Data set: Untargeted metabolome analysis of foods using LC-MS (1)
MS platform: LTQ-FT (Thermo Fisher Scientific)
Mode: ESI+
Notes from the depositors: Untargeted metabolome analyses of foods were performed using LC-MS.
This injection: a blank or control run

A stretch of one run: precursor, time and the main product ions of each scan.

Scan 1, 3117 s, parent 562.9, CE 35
409.4 37
423.4 46
473.5 40
501.0 14
525.7 29
527.8 100

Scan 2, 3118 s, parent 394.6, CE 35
126.3 20
134.7 23
141.0 32
222.7 18
255.0 10
294.6 15
328.6 16
348.2 56
356.7 44
376.3 39
377.4 43
388.6 100

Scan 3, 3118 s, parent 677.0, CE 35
411.5 82
530.9 100
575.7 81

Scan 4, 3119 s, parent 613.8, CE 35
239.0 100

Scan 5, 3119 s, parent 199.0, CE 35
71.1 6
72.2 4
83.0 26
86.0 14
93.0 21
95.0 9
97.1 65
98.9 4
107.3 8
110.8 6
121.1 17
128.2 18
156.3 7
158.0 58
167.4 13
181.1 100
182.0 14

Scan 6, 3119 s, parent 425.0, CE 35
201.9 70
368.9 29
407.4 100
408.5 16

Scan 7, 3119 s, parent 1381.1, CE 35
933.2 20
1368.1 100

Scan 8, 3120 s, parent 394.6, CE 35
199.2 34
230.7 25
321.6 36
339.1 100
377.3 43

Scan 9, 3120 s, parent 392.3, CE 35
133.0 7
142.2 16
149.1 76
149.8 8
167.1 20
168.0 26
178.9 15
220.7 21
260.3 13
261.6 26
279.0 7
280.1 100
285.1 23
329.1 22
340.7 12
356.1 7
357.2 49
374.9 34

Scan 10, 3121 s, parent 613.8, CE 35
535.4 100

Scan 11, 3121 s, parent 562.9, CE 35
370.4 80
393.1 100
508.9 45
517.1 53
548.3 56

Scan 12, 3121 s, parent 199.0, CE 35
52.8 6
71.0 11
81.0 22
83.1 28
83.9 11
93.2 10
97.1 47
98.0 12
100.0 6
106.9 25
110.8 8
117.0 6
121.0 16
124.9 7
126.3 4
128.2 29
135.1 15
143.3 29
157.9 97
163.2 7
180.6 12
181.2 100

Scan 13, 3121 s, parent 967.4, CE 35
300.4 29
891.2 66
903.6 100
948.3 32

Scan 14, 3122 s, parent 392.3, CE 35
108.7 12
149.1 61
150.0 12
178.9 22
261.9 27
278.6 22
279.9 31
287.4 8
329.3 8
330.7 12
356.8 19
374.6 100
375.4 19

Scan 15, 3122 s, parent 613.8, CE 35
355.2 100
578.7 64

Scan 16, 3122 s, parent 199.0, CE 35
70.9 10
80.9 33
83.1 29
93.0 14
95.0 7
97.1 44
106.9 23
110.2 17
111.0 5
111.8 12
139.0 17
158.0 100
163.1 45
164.2 32
167.2 6
180.9 65

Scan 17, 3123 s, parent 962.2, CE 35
522.6 100

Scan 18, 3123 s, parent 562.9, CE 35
301.5 27
363.9 18
385.0 100
490.6 54

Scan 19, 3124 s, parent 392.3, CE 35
138.1 100
141.0 41
146.7 22
149.5 31
167.3 19
249.2 27
279.0 40
280.0 98
356.2 29
357.1 94
374.1 82

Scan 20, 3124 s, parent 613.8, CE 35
441.2 100
570.4 58
607.3 100

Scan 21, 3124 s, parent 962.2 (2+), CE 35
1746.1 13
1762.9 11
1817.6 7
1819.5 6
1837.4 8
1862.4 12
1870.1 14
1876.7 6
1877.3 8
1881.1 16
1884.8 52
1895.1 100
1897.3 12
1898.2 11
1899.3 78
1900.3 8
1901.8 82
1903.2 20
1906.5 32
1908.5 10
1915.1 53
1918.4 6

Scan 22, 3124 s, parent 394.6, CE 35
145.1 57
183.0 22
281.5 39
307.5 20
374.6 18
376.1 95
377.3 100

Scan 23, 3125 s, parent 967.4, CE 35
665.3 67
949.8 100

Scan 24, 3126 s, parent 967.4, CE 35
378.0 100
448.9 45
808.1 73
854.0 89

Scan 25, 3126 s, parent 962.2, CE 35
758.0 57
820.1 100
890.8 57
944.3 73

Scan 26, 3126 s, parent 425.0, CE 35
184.3 14
241.2 46
244.8 20
331.3 55
366.0 26
377.0 9
387.3 17
406.7 80
407.4 100

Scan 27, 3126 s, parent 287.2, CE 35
157.2 20
170.9 21
175.1 28
179.2 50
206.9 10
209.3 63
227.0 11
241.1 15
242.9 20
245.9 50
251.3 98
255.3 56
265.6 75
269.3 100
287.0 51

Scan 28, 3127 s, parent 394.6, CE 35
221.2 49
261.1 7
293.2 40
321.2 26
340.4 26
352.8 17
359.4 37
367.5 100
372.8 10
377.3 96

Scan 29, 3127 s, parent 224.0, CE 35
182.9 100
200.9 6
206.2 8
207.1 24

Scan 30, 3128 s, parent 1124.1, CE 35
639.4 68
972.4 100

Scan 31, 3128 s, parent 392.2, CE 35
144.9 19
149.2 20
150.1 40
157.0 50
168.0 17
225.2 46
241.2 30
261.3 28
263.4 20
272.8 22
279.1 51
279.8 17
325.0 54
342.9 39
346.5 100
374.6 69

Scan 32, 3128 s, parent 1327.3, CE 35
544.3 59
1250.9 100

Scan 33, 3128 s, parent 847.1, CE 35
474.2 36
587.7 31
811.1 27
829.1 100

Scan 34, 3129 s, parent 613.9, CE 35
566.9 100
593.2 54

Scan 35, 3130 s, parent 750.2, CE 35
473.7 100
714.0 90

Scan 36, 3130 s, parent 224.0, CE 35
182.9 100
205.3 7
207.1 21

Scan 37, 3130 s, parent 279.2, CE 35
127.1 6
149.1 21
155.0 6
156.9 17
181.4 8
204.8 100
221.2 11
223.1 9
237.9 9
241.8 6
261.1 42
270.1 25

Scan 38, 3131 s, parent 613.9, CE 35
595.4 40
608.7 100

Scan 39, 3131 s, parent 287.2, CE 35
163.3 12
199.2 12
240.1 6
240.9 5
244.7 12
246.1 12
251.4 9
265.9 11
269.2 100
270.1 19
275.4 5

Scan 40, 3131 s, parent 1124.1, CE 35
346.8 33
513.9 100
880.3 79
938.0 38
993.3 68

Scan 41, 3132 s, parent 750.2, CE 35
361.6 48
658.9 100
727.9 54

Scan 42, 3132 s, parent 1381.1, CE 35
793.0 100

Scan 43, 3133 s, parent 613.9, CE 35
283.7 100
289.4 51

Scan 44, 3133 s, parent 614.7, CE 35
303.2 100
358.4 99
403.8 32
484.1 65
578.4 29
591.8 85

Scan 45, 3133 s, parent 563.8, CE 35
463.8 100
482.3 48
545.8 77

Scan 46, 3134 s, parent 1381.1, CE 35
891.1 65
971.1 100

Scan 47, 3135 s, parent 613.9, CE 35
323.2 16
336.5 73
578.3 16
600.7 100

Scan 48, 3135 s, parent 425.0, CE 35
347.5 13
379.5 12
406.5 9
407.4 100
408.2 48

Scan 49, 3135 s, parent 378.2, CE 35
139.2 6
163.0 5
202.9 13
216.5 12
297.1 19
315.0 26
329.3 13
336.6 10
341.1 21
342.8 35
343.6 16
361.1 100

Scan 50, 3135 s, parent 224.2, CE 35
180.2 8
182.9 100
193.0 5
200.9 15
206.3 12
207.1 49

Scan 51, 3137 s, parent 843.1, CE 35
609.7 100

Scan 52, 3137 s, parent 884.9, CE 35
604.9 96
765.0 39
783.2 100
866.2 43

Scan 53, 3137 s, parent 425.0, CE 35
185.6 35
383.2 31
406.9 100
422.4 39

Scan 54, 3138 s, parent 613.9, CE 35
313.1 69
481.4 96
499.7 53
524.0 58
532.0 54
582.2 64
598.5 100
611.7 81

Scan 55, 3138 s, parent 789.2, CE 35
222.5 100
228.7 52

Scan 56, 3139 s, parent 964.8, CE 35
377.0 100
615.4 60

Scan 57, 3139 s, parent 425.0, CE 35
177.3 38
333.2 8
372.9 40
393.3 42
407.3 100

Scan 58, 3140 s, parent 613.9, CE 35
550.0 100

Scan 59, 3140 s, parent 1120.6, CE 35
1009.0 100
1071.2 70
1076.9 40
1081.4 13

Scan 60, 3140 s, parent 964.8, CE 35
320.1 60
935.9 100

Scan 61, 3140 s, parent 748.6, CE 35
681.4 100
748.3 11

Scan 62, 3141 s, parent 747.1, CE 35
561.2 35
569.6 100
629.3 54

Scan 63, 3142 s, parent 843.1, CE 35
589.3 16
670.6 9
806.9 39
814.1 100
819.2 41
